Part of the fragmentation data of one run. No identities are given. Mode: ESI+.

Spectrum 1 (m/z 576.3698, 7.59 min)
- OTHER PEAKS, 0-25%: 549.320 547.865 547.372 540.353 491.279 433.242 389.248 375.203 175.137 157.127 117.095 115.081 103.043
- MAIN PEAKS, 25-100%: 576.368

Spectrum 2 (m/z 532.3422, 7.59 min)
- OTHER PEAKS, 0-25%: 505.334 497.336 496.258 447.292 403.231 385.221 331.219 201.099 175.139 131.075 117.095
- MAIN PEAKS, 25-100%: 532.342 496.831 496.333

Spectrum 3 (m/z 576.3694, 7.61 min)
- OTHER PEAKS, 0-25%: 549.319 547.868 547.363 491.278 433.246 389.251 375.201 331.209 313.200 175.137 157.108 117.096 103.043
- MAIN PEAKS, 25-100%: 576.368

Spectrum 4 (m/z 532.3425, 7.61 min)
- OTHER PEAKS, 0-25%: 530.355 529.349 529.307 497.832 497.334 496.834 496.259 389.249 230.124 131.073 117.094
- MAIN PEAKS, 25-100%: 532.343 496.330

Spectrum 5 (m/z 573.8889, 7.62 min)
- MAIN PEAKS, 25-100%: 547.363 492.284 491.285 433.246 375.197 371.242 331.212 233.176 175.136 157.125 131.075 117.096 115.081 103.044

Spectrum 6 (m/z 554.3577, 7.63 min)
- OTHER PEAKS, 0-25%: 551.388 525.855 525.351 518.845 518.353 447.250 371.244 233.181 176.142 175.137 117.096 104.111 81.038
- MAIN PEAKS, 25-100%: 554.357

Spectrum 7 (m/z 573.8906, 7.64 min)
- MAIN PEAKS, 25-100%: 570.383 550.330 549.330 547.364 491.292 434.254 433.248 375.206 371.232 317.164 133.090 117.096 103.045 89.064

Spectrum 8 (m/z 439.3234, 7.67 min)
- OTHER PEAKS, 0-25%: 175.152 166.099 135.120 133.105 123.121 109.106 107.090 105.075 95.089
- MAIN PEAKS, 25-100%: 205.127 203.184 165.095 161.137 147.121

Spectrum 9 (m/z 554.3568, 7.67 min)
- OTHER PEAKS, 0-25%: 551.354 526.351 525.856 525.353 505.297 447.278 429.284 389.216 255.148 175.138 117.095 117.059 81.035
- MAIN PEAKS, 25-100%: 554.357

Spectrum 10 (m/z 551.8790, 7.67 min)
- MAIN PEAKS, 25-100%: 525.845 525.351 505.301 487.317 447.267 389.220 371.232 331.175 233.178 175.137 117.097

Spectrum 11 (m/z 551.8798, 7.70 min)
- MAIN PEAKS, 25-100%: 550.331 525.858 525.359 505.302 447.258 389.254 389.216 331.207 331.175 313.203 184.079 175.136 117.095 81.036

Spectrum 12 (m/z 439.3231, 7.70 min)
- OTHER PEAKS, 0-25%: 205.126 175.153 163.152 123.123 109.106 95.091
- MAIN PEAKS, 25-100%: 203.182 165.095 161.137 147.120 135.123 133.105 121.106 107.091

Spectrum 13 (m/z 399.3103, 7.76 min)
- OTHER PEAKS, 0-25%: 397.307 231.081 175.018 133.103
- MAIN PEAKS, 25-100%: 399.310

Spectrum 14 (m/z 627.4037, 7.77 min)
- OTHER PEAKS, 0-25%: 598.399 593.367 535.314 477.258 447.295 419.227 389.253 361.184 313.206 233.177 175.137 117.095 103.044
- MAIN PEAKS, 25-100%: 627.403

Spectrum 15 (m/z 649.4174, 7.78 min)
- OTHER PEAKS, 0-25%: 647.456 637.375 620.417 579.337 471.385 405.212 347.171 233.180 175.135 157.108 117.095 103.044 87.051
- MAIN PEAKS, 25-100%: 649.417

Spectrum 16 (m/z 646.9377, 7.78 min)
- OTHER PEAKS, 0-25%: 186.128 108.090
- MAIN PEAKS, 25-100%: 643.932 643.436 521.291 471.381 463.258 405.212 347.169 233.179 175.136 157.127 117.095 103.044

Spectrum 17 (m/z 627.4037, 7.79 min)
- OTHER PEAKS, 0-25%: 598.902 598.402 593.356 535.305 477.269 419.224 389.253 361.185 313.198 233.176 175.136 117.094 103.043
- MAIN PEAKS, 25-100%: 627.403

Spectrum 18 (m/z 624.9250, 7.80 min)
- OTHER PEAKS, 0-25%: 623.030 598.398 593.355 535.310 477.270 419.223 389.253 233.177 108.091 103.043
- MAIN PEAKS, 25-100%: 622.028 621.419 175.138 117.096

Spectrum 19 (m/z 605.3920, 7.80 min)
- OTHER PEAKS, 0-25%: 603.415 576.887 576.394 389.255 375.202 331.214 233.178 175.137 165.095 117.095 103.043 99.085 87.050
- MAIN PEAKS, 25-100%: 605.390

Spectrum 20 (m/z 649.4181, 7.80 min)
- OTHER PEAKS, 0-25%: 647.415 646.473 637.376 620.913 579.336 521.294 471.382 313.201 233.180 175.138 157.109 131.075 117.096
- MAIN PEAKS, 25-100%: 649.417

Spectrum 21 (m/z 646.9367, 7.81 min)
- OTHER PEAKS, 0-25%: 644.445 642.934 487.319 463.247 347.166 233.176 157.110 103.044
- MAIN PEAKS, 25-100%: 643.927 643.426 471.385 175.137 165.094 117.096

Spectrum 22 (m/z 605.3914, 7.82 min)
- OTHER PEAKS, 0-25%: 576.888 576.388 549.324 491.283 433.241 389.252 375.201 317.161 313.198 175.137 165.094 157.109 117.096
- MAIN PEAKS, 25-100%: 605.391

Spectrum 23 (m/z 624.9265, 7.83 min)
- OTHER PEAKS, 0-25%: 623.034 621.920 598.404 593.355 591.387 535.307 477.269 361.183 313.199 175.133 99.085
- MAIN PEAKS, 25-100%: 622.030 621.415 117.096

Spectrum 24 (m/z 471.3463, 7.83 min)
- OTHER PEAKS, 0-25%: 469.319 322.279 321.278 165.095
- MAIN PEAKS, 25-100%: 471.344

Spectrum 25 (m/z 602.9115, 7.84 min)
- MAIN PEAKS, 25-100%: 601.367 599.906 599.405 576.390 549.327 491.282 433.242 317.157 233.177 175.136 165.097 157.126 117.094 103.044

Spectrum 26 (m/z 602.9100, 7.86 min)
- OTHER PEAKS, 0-25%: 600.409 115.081
- MAIN PEAKS, 25-100%: 599.898 599.404 576.380 491.286 433.245 375.204 313.200 175.135 165.096 117.095 103.046 99.085

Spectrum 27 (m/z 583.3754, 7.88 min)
- OTHER PEAKS, 0-25%: 563.335 554.875 554.376 505.298 447.256 389.249 389.216 331.174 313.197 175.136 145.091 131.076 117.094
- MAIN PEAKS, 25-100%: 583.376

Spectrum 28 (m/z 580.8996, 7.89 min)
- OTHER PEAKS, 0-25%: 331.176 233.179
- MAIN PEAKS, 25-100%: 577.393 563.337 554.877 554.369 505.303 447.262 389.214 371.241 175.135 117.095 117.059 99.085

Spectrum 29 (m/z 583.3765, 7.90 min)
- OTHER PEAKS, 0-25%: 563.348 554.873 554.369 505.299 447.260 389.252 389.213 331.216 313.198 233.176 175.137 157.107 117.096
- MAIN PEAKS, 25-100%: 583.376

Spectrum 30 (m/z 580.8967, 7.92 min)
- MAIN PEAKS, 25-100%: 577.384 563.347 554.876 554.369 547.363 505.300 448.262 447.261 389.226 313.198 255.158 175.136 117.096 115.081

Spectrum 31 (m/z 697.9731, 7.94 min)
- OTHER PEAKS, 0-25%: 671.448 565.321 449.236 389.254 313.203 186.127
- MAIN PEAKS, 25-100%: 694.462 681.404 233.176 175.137 157.107 117.095 115.081 103.045

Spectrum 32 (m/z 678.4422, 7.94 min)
- OTHER PEAKS, 0-25%: 675.431 649.432 463.257 405.212 389.254 233.176 186.127 175.137 157.126 117.096 115.079 108.091 103.046
- MAIN PEAKS, 25-100%: 678.437

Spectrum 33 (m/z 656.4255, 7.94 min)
- OTHER PEAKS, 0-25%: 651.397 620.419 593.346 535.304 477.275 419.224 233.179 186.128 175.136 157.110 131.074 117.095 99.085
- MAIN PEAKS, 25-100%: 656.421

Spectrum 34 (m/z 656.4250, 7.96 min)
- OTHER PEAKS, 0-25%: 651.396 627.424 593.353 477.269 361.189 313.201 233.179 175.136 157.127 131.074 117.095 103.043 99.085
- MAIN PEAKS, 25-100%: 656.424

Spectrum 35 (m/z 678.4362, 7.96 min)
- OTHER PEAKS, 0-25%: 649.438 579.340 521.293 463.248 447.291 405.208 389.253 313.200 233.175 175.135 157.105 117.096 115.080
- MAIN PEAKS, 25-100%: 678.437

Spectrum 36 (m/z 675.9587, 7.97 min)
- OTHER PEAKS, 0-25%: 255.156
- MAIN PEAKS, 25-100%: 672.450 579.343 521.297 447.291 405.210 389.257 233.178 186.129 175.136 157.127 157.107 117.095 103.045

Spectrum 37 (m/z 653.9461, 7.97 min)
- OTHER PEAKS, 0-25%: 652.403 650.429 99.085 87.050
- MAIN PEAKS, 25-100%: 651.395 593.348 477.268 419.230 233.176 175.136 157.108 117.095 115.080 103.044

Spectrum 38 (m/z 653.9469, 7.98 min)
- OTHER PEAKS, 0-25%: 650.432 157.126
- MAIN PEAKS, 25-100%: 651.396 593.349 535.306 477.270 447.296 419.231 233.178 175.136 147.069 117.096 103.044 87.050

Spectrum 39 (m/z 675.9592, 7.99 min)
- OTHER PEAKS, 0-25%: 637.379 521.299 463.252 389.251 347.168 233.179 157.109 115.078 108.090
- MAIN PEAKS, 25-100%: 672.954 672.449 579.334 175.136 117.095

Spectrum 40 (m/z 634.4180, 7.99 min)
- OTHER PEAKS, 0-25%: 607.363 491.284 433.243 375.199 233.178 186.128 175.137 157.107 117.096 108.091 103.045 99.085 87.047
- MAIN PEAKS, 25-100%: 634.411

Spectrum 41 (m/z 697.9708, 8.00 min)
- OTHER PEAKS, 0-25%: 695.464 693.958 623.366 565.319 507.284 505.335 447.299 233.176 175.138 157.125 115.080
- MAIN PEAKS, 25-100%: 694.964 694.466 117.096

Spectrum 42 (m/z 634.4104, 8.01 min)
- OTHER PEAKS, 0-25%: 607.364 605.404 549.324 491.288 433.244 389.250 375.209 233.175 175.136 157.126 117.094 108.091 99.084
- MAIN PEAKS, 25-100%: 634.411

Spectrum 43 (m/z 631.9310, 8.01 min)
- MAIN PEAKS, 25-100%: 607.364 605.404 549.329 491.284 433.242 375.200 313.201 233.176 186.128 175.136 117.095 115.080 103.042 99.085

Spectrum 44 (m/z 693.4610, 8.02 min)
- OTHER PEAKS, 0-25%: 691.462 690.433 689.928 656.421 609.381 377.213 313.206 233.177 175.133 157.108 133.090 131.073 117.094
- MAIN PEAKS, 25-100%: 693.460

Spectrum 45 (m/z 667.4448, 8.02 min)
- MAIN PEAKS, 25-100%: 665.492 665.422 664.916 664.409 663.916 389.253 313.201 233.178 175.138 131.073 117.095 115.079 108.089 99.085

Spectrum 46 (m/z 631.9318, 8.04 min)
- OTHER PEAKS, 0-25%: 628.932 605.909 491.279 447.290 389.252 313.202 233.176
- MAIN PEAKS, 25-100%: 628.424 549.325 433.242 375.201 175.137 117.095 103.044

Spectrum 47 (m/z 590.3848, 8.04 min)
- OTHER PEAKS, 0-25%: 587.403 555.376 554.874 532.685 447.296 412.366 411.366 403.223 371.235 233.180 175.138 131.075
- MAIN PEAKS, 25-100%: 590.383 554.372

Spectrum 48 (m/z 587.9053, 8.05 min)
- OTHER PEAKS, 0-25%: 585.384 563.375 555.372 447.290 411.359 389.253 305.198 175.137 117.097 115.079 89.065
- MAIN PEAKS, 25-100%: 554.874 554.374 131.075

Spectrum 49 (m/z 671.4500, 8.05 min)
- OTHER PEAKS, 0-25%: 668.418 667.917 634.917 634.406 624.402 391.233 389.250 331.212 233.178 175.135 133.089 131.074 117.095
- MAIN PEAKS, 25-100%: 671.446

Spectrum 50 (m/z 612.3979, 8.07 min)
- OTHER PEAKS, 0-25%: 584.395 583.897 583.390 563.347 505.306 447.293 447.255 389.223 331.210 175.136 157.125 117.095 117.056
- MAIN PEAKS, 25-100%: 612.397

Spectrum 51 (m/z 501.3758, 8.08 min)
- OTHER PEAKS, 0-25%: 498.369 498.326 314.091
- MAIN PEAKS, 25-100%: 501.377 499.346

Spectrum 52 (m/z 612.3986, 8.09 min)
- OTHER PEAKS, 0-25%: 583.397 563.341 505.298 447.261 389.220 371.242 331.214 313.202 233.181 186.128 157.128 117.096 117.059
- MAIN PEAKS, 25-100%: 612.398

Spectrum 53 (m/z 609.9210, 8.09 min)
- MAIN PEAKS, 25-100%: 607.399 606.406 583.903 583.390 563.344 505.297 389.220 331.217 233.178 175.138 117.095 117.060 99.086 87.048

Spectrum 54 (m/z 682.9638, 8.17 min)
- OTHER PEAKS, 0-25%: 535.310 477.269 419.224 99.084
- MAIN PEAKS, 25-100%: 679.452 593.350 389.250 361.186 233.176 175.136 157.126 117.095 115.079 108.091

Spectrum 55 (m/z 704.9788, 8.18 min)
- OTHER PEAKS, 0-25%: 701.968 637.373 579.334 405.208 389.251 157.126 115.079
- MAIN PEAKS, 25-100%: 701.474 695.416 233.178 175.136 117.095 103.044 99.084

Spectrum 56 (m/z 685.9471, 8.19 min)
- OTHER PEAKS, 0-25%: 656.440 651.390 593.353 535.308 477.266 447.291 419.221 389.257 361.186 233.178 175.135 117.094 103.043
- MAIN PEAKS, 25-100%: 685.944

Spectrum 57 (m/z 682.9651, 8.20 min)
- MAIN PEAKS, 25-100%: 679.459 651.391 593.352 535.308 477.269 419.224 389.252 186.125 175.136 157.126 157.109 147.069 117.095 103.044

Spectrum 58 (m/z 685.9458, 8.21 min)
- OTHER PEAKS, 0-25%: 651.393 593.350 535.309 447.295 419.226 389.253 331.214 313.201 233.176 186.126 175.135 117.096 103.044
- MAIN PEAKS, 25-100%: 685.944

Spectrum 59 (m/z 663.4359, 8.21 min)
- OTHER PEAKS, 0-25%: 607.367 505.335 491.286 433.240 389.252 375.201 313.199 233.176 175.137 157.125 157.107 117.096 103.042
- MAIN PEAKS, 25-100%: 663.431

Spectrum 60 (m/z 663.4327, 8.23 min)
- OTHER PEAKS, 0-25%: 661.464 607.368 549.330 491.286 433.244 389.254 375.200 233.178 186.126 175.137 157.105 117.095 103.044
- MAIN PEAKS, 25-100%: 663.431

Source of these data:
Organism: Mus musculus
Mass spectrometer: impact
Study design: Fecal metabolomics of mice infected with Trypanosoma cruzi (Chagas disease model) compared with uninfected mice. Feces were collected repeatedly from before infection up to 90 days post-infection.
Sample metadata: extract: 50% methanol; infection phase: post; method: LC-MS C18 positive ESI, maXis Impact; time: day 3 post-infection; health: healthy; latitude and longitude as deposited: 32.84 N, 117.26 W; treatment: uninfected control; material: feces
Keywords: Chagas, fecal, Trypanosoma cruzi
Accession: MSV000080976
